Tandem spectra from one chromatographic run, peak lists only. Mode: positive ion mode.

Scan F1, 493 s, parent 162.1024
strong (>30%): 162.102
medium (5-30%): 72.081 91.888 99.033 116.107 122.072 138.993 144.138
weak (<5%): 58.072 82.873 124.978 129.831

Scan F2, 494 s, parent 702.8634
strong (>30%): 90.977 158.964 226.951
medium (5-30%): 294.938 362.926
weak (<5%): 82.946 86.041 120.864 184.073 227.954 524.300 594.799

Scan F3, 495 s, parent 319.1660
strong (>30%): 184.889 319.166
medium (5-30%): 90.977 252.876
weak (<5%): 61.070 64.978 82.946 91.887 145.003 182.894 213.114 214.054 237.113 242.097 250.915 265.925

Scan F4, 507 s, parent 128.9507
strong (>30%): 87.005 113.964
medium (5-30%): 77.999 86.007 96.010
weak (<5%): 84.045 85.007 88.953 97.008 111.969 112.967

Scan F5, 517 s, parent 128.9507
strong (>30%): 87.004 113.964
medium (5-30%): 77.999 86.007 96.010
weak (<5%): 84.045 111.968

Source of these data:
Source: Homo sapiens
Mass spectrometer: Q Exactive
Study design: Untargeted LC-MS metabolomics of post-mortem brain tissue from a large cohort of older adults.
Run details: material: brain tissue
Data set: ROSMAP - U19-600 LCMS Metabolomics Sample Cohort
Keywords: brain
